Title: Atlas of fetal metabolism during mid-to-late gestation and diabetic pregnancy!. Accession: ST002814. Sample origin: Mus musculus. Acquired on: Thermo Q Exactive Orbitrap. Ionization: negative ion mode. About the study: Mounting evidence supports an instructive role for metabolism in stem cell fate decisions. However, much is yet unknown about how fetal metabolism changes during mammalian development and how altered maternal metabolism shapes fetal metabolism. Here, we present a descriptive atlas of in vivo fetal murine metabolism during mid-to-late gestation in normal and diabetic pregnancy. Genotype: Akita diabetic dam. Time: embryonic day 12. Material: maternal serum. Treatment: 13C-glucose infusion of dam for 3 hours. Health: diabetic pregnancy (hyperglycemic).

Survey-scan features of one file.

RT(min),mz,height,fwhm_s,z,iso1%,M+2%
12.00,229.0793,2.7e5,31,1,8,-
12.00,169.0967,2.3e5,266,1,8,-
12.00,241.0849,1.1e5,27,-,-,-
12.00,269.0721,9.3e4,31,-,-,-
12.00,145.0788,7.8e4,24,-,-,-
12.00,308.0562,7.0e4,82,-,-,-
12.00,145.0903,6.2e4,17,-,-,-
12.00,146.0937,6.2e4,24,-,-,-
12.00,190.9915,6.0e4,75,1,24,-
12.00,356.1846,5.5e4,24,-,-,-
12.00,117.9270,5.3e4,81,-,-,-
12.00,306.0753,4.5e4,177,-,-,-
12.00,385.0148,4.4e4,31,-,-,-
12.00,195.9043,4.3e4,84,-,-,-
12.00,423.0354,4.0e4,24,-,-,-
12.00,447.0065,3.5e4,31,-,-,-
12.00,115.9191,3.1e4,27,-,-,-
12.00,245.0222,2.8e4,27,-,-,-
12.00,145.1202,2.8e4,17,-,-,-
12.00,176.9345,2.8e4,92,-,-,-
12.00,476.1433,2.7e4,31,-,-,-
12.00,145.0887,2.5e4,24,-,-,-
12.00,435.1217,2.5e4,24,-,-,-
12.00,381.2014,2.1e4,142,-,-,-
12.00,338.8853,2.0e4,62,-,-,-
12.00,369.1506,2.0e4,20,-,-,-
12.00,457.0180,2.0e4,31,-,-,-
12.00,327.0484,1.9e4,27,-,-,-
12.00,190.9835,1.8e4,52,-,-,-
12.00,574.0679,1.8e4,31,-,-,-
12.00,425.0238,1.8e4,24,-,-,-
12.00,374.1326,1.6e4,27,-,-,-
12.00,118.9253,1.5e4,71,-,-,-
12.00,587.2350,1.5e4,13,-,-,-
12.00,535.1258,1.3e4,17,-,-,-
12.05,291.0540,1.1e5,34,-,-,-
12.05,427.0065,5.3e4,31,-,-,-
12.05,267.0355,4.3e4,34,-,-,-
12.05,351.1814,3.8e4,27,-,-,-
12.05,349.0297,2.9e4,34,-,-,-
12.05,445.0170,2.6e4,27,-,-,-
12.05,307.0279,2.4e4,34,-,-,-
12.05,145.0724,2.1e4,17,-,-,-
12.05,397.0391,2.0e4,27,-,-,-
12.05,351.0185,1.8e4,31,-,-,-
12.05,504.9837,1.8e4,24,-,-,-
12.05,459.1407,1.6e4,24,-,-,-
12.05,195.0498,1.6e4,130,-,-,-
12.05,417.1526,1.5e4,24,-,-,-
12.05,185.1170,1.2e4,82,-,-,-
12.11,145.1436,5.9e4,24,-,-,-
12.11,223.0867,4.0e4,41,-,-,-
12.11,293.1748,3.1e4,349,-,-,-
12.11,182.9490,2.1e4,288,-,-,-
12.11,301.0640,1.8e4,37,-,-,-
12.11,192.9101,1.7e4,81,-,-,-
12.11,141.0654,1.2e4,20,-,-,-
12.11,145.1217,1.2e4,40,-,-,-
12.11,138.9089,1.1e4,41,-,-,-
12.11,196.9018,1.1e4,84,-,-,-
12.11,329.0370,1.1e4,20,-,-,-
12.11,426.0102,1.1e4,24,-,-,-
12.16,194.9044,2.7e5,91,-,-,-
12.16,278.9194,4.8e4,55,-,-,-
12.16,466.9989,3.5e4,34,-,-,-
12.16,356.8966,3.1e4,172,-,-,-
12.16,357.0258,3.0e4,41,-,-,-
12.16,191.0449,3.0e4,34,-,-,-
12.16,389.0222,2.3e4,31,-,-,-
12.16,156.0652,1.6e4,314,-,-,-
12.16,260.9167,1.5e4,161,-,-,-
12.16,448.9885,1.5e4,31,-,-,-
12.16,379.0410,1.2e4,34,-,-,-
12.16,137.9896,1.1e4,106,-,-,-
12.22,258.9199,1.4e5,193,-,-,-
12.22,380.9040,2.4e4,130,-,-,-
12.22,260.9089,2.0e4,69,-,-,-
12.22,278.9274,1.3e4,165,-,-,-
12.22,200.9496,1.2e4,126,-,-,-
12.28,320.0611,4.7e4,37,-,-,-
12.28,94.9691,2.3e4,82,-,-,-
12.28,114.9325,2.0e4,75,-,-,-
12.28,302.9269,1.8e4,119,-,-,-
12.33,175.1088,2.5e4,13,-,-,-
12.33,461.1487,2.3e4,13,-,-,-
12.39,341.1902,2.1e5,33,1,15,-
12.39,183.0282,1.2e5,95,-,-,-
12.39,173.1631,6.9e4,30,-,-,-
12.39,363.1723,5.9e4,30,-,-,-
12.39,185.0265,3.8e4,137,-,-,-
12.39,319.2085,2.7e4,30,-,-,-
12.39,447.1543,1.8e4,33,-,-,-
12.39,309.0359,1.5e4,30,-,-,-
12.39,387.1119,1.5e4,30,-,-,-
12.39,439.1667,1.5e4,27,-,-,-
12.39,537.2826,1.4e4,17,-,-,-
12.39,475.0122,1.3e4,30,-,-,-
12.45,271.0803,1.8e5,33,1,9,-
12.45,384.1906,1.1e5,33,1,18,-
12.45,94.9914,9.3e4,76,-,-,-
12.45,445.1912,8.1e4,20,1,18,-
12.45,173.1265,7.4e4,20,-,-,-
12.45,373.0643,7.1e4,33,-,-,-
12.45,451.0413,5.7e4,33,1,17,-
12.45,173.0405,3.9e4,30,-,-,-
12.45,667.4307,3.7e4,17,-,-,-
12.45,493.3193,2.6e4,17,-,-,-
12.45,251.0517,2.5e4,40,-,-,-
12.45,558.3013,2.4e4,20,-,-,-
12.45,347.0680,2.1e4,30,-,-,-
12.45,583.3254,2.0e4,13,-,-,-
12.45,641.2846,1.9e4,13,-,-,-
12.45,372.0679,1.8e4,33,-,-,-
12.45,176.1132,1.7e4,27,-,-,-
12.45,200.0017,1.6e4,307,-,-,-
12.45,547.1753,1.6e4,13,-,-,-
12.45,453.0294,1.4e4,33,-,-,-
12.45,391.0392,1.2e4,30,-,-,-
12.45,435.1677,1.1e4,17,-,-,-
12.50,347.2145,4.7e5,20,1,18,3
12.50,521.3252,2.4e5,20,1,26,5
12.50,293.0621,1.6e5,37,1,11,-
12.50,391.1784,1.3e5,23,1,17,-
12.50,174.1005,1.1e5,27,-,-,-
12.50,182.9875,1.1e5,37,-,-,-
12.50,178.0583,1.1e5,33,1,9,8
12.50,279.0675,1.0e5,44,1,10,-
12.50,257.0856,9.2e4,37,1,11,-
12.50,543.3071,8.2e4,20,1,29,-
12.50,184.9671,6.0e4,17,-,-,-
12.50,156.0763,5.7e4,27,-,-,-
12.50,467.1730,5.5e4,20,-,-,-
12.50,362.1465,5.0e4,37,-,-,-
12.50,565.2890,4.6e4,20,1,31,-
12.50,355.0538,4.5e4,33,-,-,-
12.50,385.1705,3.8e4,23,-,-,-
12.50,182.9760,3.7e4,161,-,-,-
12.50,695.4368,3.4e4,13,-,-,-
12.50,619.3022,3.2e4,17,-,-,-
12.50,489.1549,3.2e4,23,-,-,-
12.50,475.1602,2.9e4,23,-,-,-
12.50,251.0930,2.3e4,37,-,-,-
12.50,717.4190,2.3e4,13,-,-,-
12.50,407.1515,2.0e4,23,-,-,-
12.50,273.0598,2.0e4,33,-,-,-
12.50,485.0239,2.0e4,40,-,-,-
12.50,395.0459,1.8e4,40,-,-,-
12.50,317.0232,1.7e4,40,-,-,-
12.50,94.9551,1.7e4,68,-,-,-
12.50,580.2832,1.6e4,20,-,-,-
12.50,569.1581,1.5e4,20,-,-,-
12.50,552.9889,1.2e4,23,-,-,-
12.50,321.0836,1.2e4,23,-,-,-
12.50,433.0306,1.2e4,20,-,-,-
12.56,235.0776,1.6e5,40,1,8,-
12.56,182.9347,1.3e5,34,-,-,-
12.56,211.0588,6.9e4,33,-,-,-
12.56,173.1297,4.6e4,23,-,-,-
12.56,173.1107,4.5e4,33,-,-,-
12.56,455.0125,3.0e4,47,-,-,-
12.56,173.1093,2.5e4,27,-,-,-
12.56,173.0717,1.4e4,23,-,-,-
12.56,417.0281,1.4e4,40,-,-,-
12.56,337.0258,1.4e4,64,-,-,-
12.56,329.0701,1.2e4,27,-,-,-
12.56,354.0574,1.2e4,23,-,-,-
12.56,169.0852,1.1e4,67,-,-,-
12.61,301.0494,6.7e4,50,-,-,-
12.61,184.9334,4.3e4,57,-,-,-
12.61,295.0413,2.6e4,40,-,-,-
12.61,377.0357,2.5e4,40,-,-,-
12.61,407.0471,1.9e4,33,-,-,-
12.61,476.9942,1.8e4,44,-,-,-
12.61,173.1330,1.6e4,20,-,-,-
12.61,450.0448,1.3e4,30,-,-,-
12.61,94.9818,1.2e4,117,-,-,-
12.61,371.0388,1.2e4,27,-,-,-
12.61,196.0820,1.2e4,23,-,-,-
12.67,138.9859,4.2e4,150,-,-,-
12.67,473.0229,1.1e4,20,-,-,-
12.72,182.9907,1.2e5,20,-,-,-
12.72,182.9283,4.4e4,61,-,-,-
12.72,591.1991,3.2e4,23,3,94,-
12.72,354.3164,3.2e4,24,-,-,-
12.72,443.1473,3.1e4,20,2,57,-
12.72,443.3981,2.7e4,17,-,-,-
12.72,182.9992,2.5e4,61,-,-,-
12.78,887.3027,1.9e5,20,2,83,-
12.78,354.5170,2.7e4,17,-,-,-
12.78,898.2937,2.4e4,34,2,103,-
12.78,354.9190,1.2e4,20,-,-,-
12.83,164.9824,3.1e4,120,-,-,-
12.83,317.8724,2.9e4,24,-,-,-
12.83,242.9601,2.2e4,102,-,-,-
12.83,104.9985,1.8e4,235,-,-,-
12.83,241.9638,1.5e4,102,-,-,-
12.83,440.8701,1.3e4,140,-,-,-
12.89,112.9357,1.3e5,20,-,-,-
12.89,182.9875,1.0e5,20,-,-,-
12.89,383.2121,3.3e4,24,-,-,-
